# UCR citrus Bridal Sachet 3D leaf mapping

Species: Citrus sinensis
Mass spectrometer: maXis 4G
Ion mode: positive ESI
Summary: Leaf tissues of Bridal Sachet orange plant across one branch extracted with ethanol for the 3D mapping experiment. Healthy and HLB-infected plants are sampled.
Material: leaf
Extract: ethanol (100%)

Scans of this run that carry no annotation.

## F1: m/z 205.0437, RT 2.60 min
**dominant, > 70 %** 205.044
**major, 30–70 %** 105.071 / 171.049
**minor, 10–30 %** 173.011 / 192.052 / 202.975
**trace, ≤ 10 %** 84.961 / 85.019 / 98.974 / 105.032 / 109.103 / 120.027 / 133.040 / 143.994 / 147.045 / 158.995 / 160.002 / 162.042 / 175.037 / 176.979 / 177.057 / 178.050 / 183.050 / 184.982 / 186.076 / 195.024 / 201.010 / 203.136

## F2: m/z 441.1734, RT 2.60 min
**dominant, > 70 %** 441.179
**minor, 10–30 %** 145.098 / 177.005 / 245.949 / 246.971 / 262.060 / 397.206 / 398.201 / 423.167 / 439.165
**trace, ≤ 10 %** 135.043 / 197.016 / 219.053 / 236.025 / 331.124 / 356.077 / 379.085 / 381.168 / 398.962 / 407.437

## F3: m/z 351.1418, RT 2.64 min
**dominant, > 70 %** 351.141
**minor, 10–30 %** 127.000 / 247.132
**trace, ≤ 10 %** 127.034 / 147.054 / 153.014 / 165.090 / 186.030 / 187.113 / 205.056 / 209.074 / 247.091 / 265.117 / 265.141 / 271.063 / 279.103 / 282.059 / 285.059 / 289.096 / 291.038 / 296.078 / 309.027 / 313.042 / 327.080 / 331.279 / 335.216 / 339.088 / 349.206

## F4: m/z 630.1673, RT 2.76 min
**dominant, > 70 %** 303.086 / 630.169
**major, 30–70 %** 377.053 / 476.111
**minor, 10–30 %** 85.030 / 153.016 / 177.052 / 304.089 / 359.044 / 395.062 / 449.144 / 477.117
**trace, ≤ 10 %** 177.013 / 195.025 / 199.074 / 219.024 / 301.071 / 331.103 / 341.032 / 431.133 / 465.140 / 465.163 / 479.131 / 483.112 / 503.087 / 521.104 / 609.185 / 611.209

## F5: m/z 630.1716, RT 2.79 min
**dominant, > 70 %** 303.085 / 630.169
**major, 30–70 %** 304.089 / 476.115
**minor, 10–30 %** 129.049 / 153.016 / 331.106 / 341.033 / 377.049 / 378.053 / 465.144
**trace, ≤ 10 %** 195.028 / 203.023 / 219.020 / 223.978 / 251.022 / 268.988 / 322.121 / 325.074 / 359.049 / 365.063 / 395.040 / 396.069 / 397.063 / 413.123 / 449.145 / 477.120 / 488.120

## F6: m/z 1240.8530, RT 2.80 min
**dominant, > 70 %** 633.177
**major, 30–70 %** 303.085
**minor, 10–30 %** 331.095 / 449.142 / 465.142 / 611.199 / 634.181 / 635.190
**trace, ≤ 10 %** 244.017 / 304.093 / 325.059 / 341.031 / 345.090 / 359.037 / 450.146 / 476.114 / 483.101 / 504.110 / 612.207 / 613.095 / 630.156 / 631.162 / 649.081 / 667.149 / 668.166 / 685.164 / 935.257 / 936.254

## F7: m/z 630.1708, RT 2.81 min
**dominant, > 70 %** 301.069 / 303.085
**major, 30–70 %** 331.101 / 475.108 / 630.177
**minor, 10–30 %** 83.050 / 85.030 / 129.055 / 137.061 / 150.094 / 153.018 / 245.049 / 246.036 / 258.051 / 268.986 / 286.046 / 302.076 / 307.995 / 359.045 / 378.030 / 393.058 / 395.056 / 451.153 / 463.125 / 465.156 / 476.118 / 537.052 / 609.186

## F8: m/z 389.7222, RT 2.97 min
**dominant, > 70 %** 389.721
**minor, 10–30 %** 178.055 / 225.050 / 291.686 / 340.202 / 346.899 / 375.705
**trace, ≤ 10 %** 86.100 / 115.052 / 180.062 / 195.109 / 206.043 / 237.132 / 249.112 / 276.994 / 285.114 / 333.008 / 350.783 / 354.199 / 354.676 / 376.221 / 387.720 / 388.050

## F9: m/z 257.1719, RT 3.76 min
**dominant, > 70 %** 257.173
**minor, 10–30 %** 134.013
**trace, ≤ 10 %** 74.932 / 134.034 / 152.084 / 166.966 / 175.118 / 177.051 / 178.945 / 197.009 / 204.140 / 217.080 / 219.077 / 226.070 / 230.095 / 237.006 / 237.176 / 247.038

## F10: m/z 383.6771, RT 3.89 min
**dominant, > 70 %** 383.678
**minor, 10–30 %** 201.007
**trace, ≤ 10 %** 132.981 / 167.117 / 177.048 / 192.078 / 195.094 / 216.109 / 228.946 / 230.023 / 251.123 / 275.130 / 279.139 / 283.035 / 287.103 / 306.098 / 309.125 / 321.144 / 321.659 / 338.984 / 357.946 / 360.664 / 365.181 / 365.673 / 368.657 / 375.126 / 375.180 / 382.112

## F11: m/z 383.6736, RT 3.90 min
**dominant, > 70 %** 383.674
**minor, 10–30 %** 107.085 / 130.060 / 327.963 / 368.668 / 374.673
**trace, ≤ 10 %** 136.073 / 152.073 / 162.992 / 180.042 / 184.010 / 209.063 / 214.120 / 216.054 / 220.996 / 226.097 / 269.088 / 301.949 / 309.092 / 320.101 / 320.142 / 334.055 / 338.656 / 360.675 / 361.123 / 361.673 / 365.046 / 370.666

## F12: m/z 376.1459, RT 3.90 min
**dominant, > 70 %** 376.145
**minor, 10–30 %** 130.063 / 213.053
**trace, ≤ 10 %** 162.016 / 169.079 / 170.029 / 170.063 / 176.063 / 195.002 / 209.031 / 218.022 / 233.046 / 238.060 / 243.039 / 245.041 / 246.052 / 253.075 / 255.092 / 280.076 / 294.052 / 303.099 / 313.050 / 321.109 / 333.083 / 345.188 / 355.124 / 355.156 / 362.157

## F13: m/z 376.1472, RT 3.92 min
**dominant, > 70 %** 376.146
**major, 30–70 %** 130.063
**trace, ≤ 10 %** 121.995 / 131.067 / 161.103 / 168.905 / 170.060 / 185.020 / 192.069 / 206.037 / 208.105 / 218.056 / 226.073 / 233.056 / 240.041 / 241.106 / 251.112 / 261.063 / 286.110 / 307.109 / 316.104 / 321.135 / 330.104 / 336.089 / 348.144 / 349.121 / 362.198 / 367.138

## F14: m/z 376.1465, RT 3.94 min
**dominant, > 70 %** 376.146
**major, 30–70 %** 130.065
**trace, ≤ 10 %** 122.992 / 159.005 / 170.062 / 207.033 / 215.047 / 223.071 / 225.077 / 231.048 / 232.122 / 241.112 / 246.083 / 288.062 / 305.088 / 311.115 / 316.167 / 322.102 / 328.119 / 335.123 / 342.655 / 353.151 / 355.092 / 355.311 / 358.101 / 359.102 / 369.093 / 374.160

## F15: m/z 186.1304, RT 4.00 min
**dominant, > 70 %** 163.114
**minor, 10–30 %** 122.031 / 134.987 / 145.108 / 162.007 / 164.113 / 186.128
**trace, ≤ 10 %** 74.954 / 84.965 / 89.040 / 98.976 / 118.946 / 127.094 / 133.065 / 145.053 / 158.986 / 159.973 / 162.970 / 163.942 / 164.016 / 164.985 / 165.023 / 173.975 / 176.005 / 176.051 / 181.948 / 183.149

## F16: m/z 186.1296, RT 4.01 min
**dominant, > 70 %** 163.116
**minor, 10–30 %** 77.001 / 107.051 / 127.094 / 128.020 / 143.990 / 145.105 / 145.924 / 161.058 / 162.007 / 163.944 / 171.066 / 178.073 / 180.015 / 181.035 / 186.131
**trace, ≤ 10 %** 75.025 / 125.056 / 127.036 / 144.008 / 146.076 / 148.959 / 159.942 / 163.147 / 167.139 / 169.084 / 181.120 / 181.135

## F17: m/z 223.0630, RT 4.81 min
**dominant, > 70 %** 223.063
**minor, 10–30 %** 207.026
**trace, ≤ 10 %** 133.087 / 134.016 / 139.007 / 153.033 / 160.065 / 189.019 / 189.996 / 191.000 / 191.995 / 193.989 / 194.075 / 197.104 / 200.960 / 209.004 / 210.014 / 210.036 / 215.018 / 215.091 / 219.014 / 219.141 / 221.013

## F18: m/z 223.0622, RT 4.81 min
**dominant, > 70 %** 223.064
**major, 30–70 %** 207.032
**minor, 10–30 %** 84.950 / 101.982 / 157.013 / 165.130 / 167.029 / 178.076 / 188.924 / 188.968 / 189.823 / 197.956 / 200.974 / 203.997 / 209.995 / 213.008
**trace, ≤ 10 %** 145.016 / 209.003 / 211.826 / 221.060

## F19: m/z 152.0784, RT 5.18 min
**dominant, > 70 %** 125.081 / 144.003
**major, 30–70 %** 126.085 / 129.042 / 129.975 / 133.053 / 139.025 / 141.073 / 141.960 / 150.043 / 152.078

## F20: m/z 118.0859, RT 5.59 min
**dominant, > 70 %** 118.088
**trace, ≤ 10 %** 117.793

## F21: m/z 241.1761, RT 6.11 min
**dominant, > 70 %** 81.031
**major, 30–70 %** 139.073 / 183.137
**minor, 10–30 %** 142.060 / 153.090 / 168.107 / 207.998 / 241.176
**trace, ≤ 10 %** 80.994 / 127.953 / 142.033 / 145.068 / 151.973 / 155.967 / 161.003 / 164.021 / 179.069 / 195.012 / 196.987 / 203.993 / 211.130 / 218.006 / 226.029 / 233.958 / 237.061

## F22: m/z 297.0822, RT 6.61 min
**dominant, > 70 %** 225.043 / 248.990 / 281.047
**major, 30–70 %** 159.007 / 195.032 / 210.013 / 267.011 / 274.990 / 283.036 / 284.031
**minor, 10–30 %** 236.105

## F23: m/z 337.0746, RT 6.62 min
**dominant, > 70 %** 337.076
**trace, ≤ 10 %** 151.105 / 161.134 / 174.902 / 176.990 / 178.014 / 181.036 / 186.985 / 196.985 / 211.176 / 228.966 / 250.017 / 254.035 / 259.021 / 293.123 / 298.881 / 301.136 / 321.230 / 330.905 / 333.872 / 334.164 / 335.125 / 335.212

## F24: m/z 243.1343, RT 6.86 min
**dominant, > 70 %** 243.132
**minor, 10–30 %** 159.016 / 189.952 / 198.193 / 230.164 / 231.128 / 231.227
**trace, ≤ 10 %** 79.056 / 102.970 / 132.046 / 153.056 / 158.034 / 159.965 / 165.015 / 195.965 / 217.981 / 224.994 / 234.056

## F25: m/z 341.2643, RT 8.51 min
**dominant, > 70 %** 341.266
**minor, 10–30 %** 194.058 / 197.057 / 210.952 / 217.967 / 264.850
**trace, ≤ 10 %** 209.067 / 210.927 / 236.955 / 256.954 / 285.107 / 321.278

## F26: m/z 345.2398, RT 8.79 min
**dominant, > 70 %** 345.238
**minor, 10–30 %** 235.941 / 240.238 / 277.105 / 343.215
**trace, ≤ 10 %** 182.013 / 200.978 / 216.005 / 217.935 / 219.818 / 244.043 / 262.021 / 262.981 / 273.041 / 279.034 / 281.984 / 292.954 / 302.061 / 304.868 / 304.935 / 311.154 / 343.241

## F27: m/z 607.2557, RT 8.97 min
**dominant, > 70 %** 607.260
**minor, 10–30 %** 390.179 / 417.205 / 446.217 / 461.209 / 547.227 / 579.257
**trace, ≤ 10 %** 184.070 / 221.109 / 234.115 / 244.089 / 302.158 / 376.157 / 404.167 / 417.152 / 449.027 / 459.179 / 463.215 / 473.197 / 474.201 / 476.197 / 485.155 / 487.207 / 490.234 / 520.246 / 548.240 / 562.239 / 580.204

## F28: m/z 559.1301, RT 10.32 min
**dominant, > 70 %** 559.129
**trace, ≤ 10 %** 173.975 / 192.935 / 223.055 / 226.056 / 267.004 / 293.161 / 303.040 / 357.070 / 373.100 / 374.097 / 376.069 / 406.990 / 417.008 / 417.839 / 433.329 / 486.035 / 557.162 / 557.586

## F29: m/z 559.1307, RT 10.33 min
**dominant, > 70 %** 559.131
**trace, ≤ 10 %** 140.062 / 149.128 / 210.038 / 225.037 / 225.063 / 271.094 / 299.059 / 299.086 / 301.059 / 330.951 / 356.059 / 371.104 / 372.109 / 373.097 / 374.091 / 414.945 / 463.113 / 496.854 / 503.561 / 520.138 / 521.491 / 536.940 / 544.413 / 557.085

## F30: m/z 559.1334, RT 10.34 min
**dominant, > 70 %** 559.132
**trace, ≤ 10 %** 223.063 / 225.064 / 226.062 / 282.047 / 358.075 / 359.998 / 371.096 / 372.108 / 373.097 / 374.097 / 376.097

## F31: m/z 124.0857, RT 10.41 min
**dominant, > 70 %** 124.086
**trace, ≤ 10 %** 115.958

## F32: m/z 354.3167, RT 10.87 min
**dominant, > 70 %** 331.303 / 354.318
**minor, 10–30 %** 281.186 / 313.293 / 332.299 / 349.299
**trace, ≤ 10 %** 117.066 / 135.081 / 147.083 / 173.987 / 216.999 / 258.861 / 279.123 / 284.805 / 293.258 / 309.870 / 315.917 / 316.085 / 333.311 / 337.980 / 352.321

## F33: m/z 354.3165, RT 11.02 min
**dominant, > 70 %** 331.301 / 354.313
**minor, 10–30 %** 131.084 / 251.184 / 313.290 / 331.269 / 332.308
**trace, ≤ 10 %** 93.045 / 117.071 / 216.921 / 247.206 / 249.965 / 267.884 / 292.907 / 297.080 / 298.126 / 333.288 / 339.220 / 345.829 / 349.309

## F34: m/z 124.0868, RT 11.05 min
**dominant, > 70 %** 124.087
**trace, ≤ 10 %** 101.951

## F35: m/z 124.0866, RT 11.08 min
**dominant, > 70 %** 124.087
**trace, ≤ 10 %** 115.960

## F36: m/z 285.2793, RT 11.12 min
**dominant, > 70 %** 85.100 / 233.902
**major, 30–70 %** 82.936 / 103.062 / 116.968 / 124.119 / 126.051 / 139.108 / 167.149 / 191.158 / 203.879 / 205.194 / 207.207 / 215.892 / 216.005 / 217.856 / 243.131 / 244.875 / 245.821 / 261.239 / 263.885
**minor, 10–30 %** 171.136 / 199.172 / 272.097

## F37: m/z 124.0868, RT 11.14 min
**dominant, > 70 %** 124.086
**minor, 10–30 %** 123.095
**trace, ≤ 10 %** 123.964 / 124.048

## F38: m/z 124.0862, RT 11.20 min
**dominant, > 70 %** 124.087
**minor, 10–30 %** 123.089 / 124.035
**trace, ≤ 10 %** 123.941 / 123.963 / 124.018

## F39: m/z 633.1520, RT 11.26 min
**dominant, > 70 %** 633.152
**trace, ≤ 10 %** 209.029 / 210.012 / 223.078 / 224.063 / 225.044 / 227.040 / 239.097 / 282.052 / 284.024 / 300.065 / 324.968 / 340.160 / 345.021 / 357.054 / 358.080 / 368.945 / 371.075 / 372.110 / 373.100 / 374.100 / 395.812 / 431.084 / 447.117 / 500.997 / 570.505 / 620.195 / 623.750

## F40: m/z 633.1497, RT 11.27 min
**dominant, > 70 %** 633.150
**trace, ≤ 10 %** 90.974 / 167.064 / 221.046 / 223.065 / 225.056 / 227.034 / 267.996 / 285.015 / 287.008 / 298.084 / 299.083 / 355.071 / 356.069 / 357.676 / 360.039 / 371.098 / 372.100 / 373.085 / 374.100 / 401.779 / 444.912 / 447.115 / 450.112 / 560.126 / 575.803 / 623.594 / 631.426

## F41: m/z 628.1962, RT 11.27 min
**dominant, > 70 %** 225.041 / 371.102
**major, 30–70 %** 223.062 / 226.044 / 266.993 / 285.008 / 299.058 / 372.100 / 445.115
**minor, 10–30 %** 99.042 / 167.052 / 210.012 / 239.111 / 268.981 / 281.049 / 283.032 / 297.084 / 300.061 / 305.025 / 355.069 / 356.080 / 371.061 / 374.097 / 392.313 / 446.138 / 507.369 / 583.939 / 625.433

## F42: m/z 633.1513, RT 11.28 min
**dominant, > 70 %** 633.149
**trace, ≤ 10 %** 223.057 / 225.060 / 226.035 / 226.064 / 227.031 / 270.001 / 285.000 / 300.064 / 301.063 / 339.080 / 356.084 / 357.056 / 371.097 / 371.130 / 372.102 / 373.030 / 373.099 / 374.099 / 491.859 / 569.988 / 570.459 / 577.116 / 590.146 / 605.041 / 619.438 / 626.241 / 631.157

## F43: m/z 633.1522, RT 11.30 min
**dominant, > 70 %** 633.150
**trace, ≤ 10 %** 132.984 / 162.902 / 215.184 / 223.064 / 224.079 / 246.258 / 254.820 / 281.050 / 285.028 / 300.060 / 306.026 / 309.132 / 342.778 / 346.969 / 355.068 / 361.016 / 369.059 / 371.106 / 372.103 / 373.107 / 374.094 / 433.084 / 483.772 / 507.771 / 545.569 / 546.641 / 629.446

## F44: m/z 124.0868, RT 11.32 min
**dominant, > 70 %** 124.088
**minor, 10–30 %** 83.062

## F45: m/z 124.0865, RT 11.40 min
**dominant, > 70 %** 124.086
**minor, 10–30 %** 124.039 / 124.056
**trace, ≤ 10 %** 123.078

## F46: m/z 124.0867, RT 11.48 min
**dominant, > 70 %** 124.087
**trace, ≤ 10 %** 108.057

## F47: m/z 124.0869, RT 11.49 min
**dominant, > 70 %** 124.088
**trace, ≤ 10 %** 83.061 / 99.917

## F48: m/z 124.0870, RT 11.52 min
**dominant, > 70 %** 124.087
**minor, 10–30 %** 123.088
**trace, ≤ 10 %** 122.966 / 124.038

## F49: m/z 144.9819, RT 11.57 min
**dominant, > 70 %** 144.983
**major, 30–70 %** 121.966
**minor, 10–30 %** 123.974 / 131.961

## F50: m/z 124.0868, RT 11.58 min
**dominant, > 70 %** 124.087
**trace, ≤ 10 %** 121.976

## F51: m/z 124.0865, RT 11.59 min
**dominant, > 70 %** 124.086
**trace, ≤ 10 %** 121.012
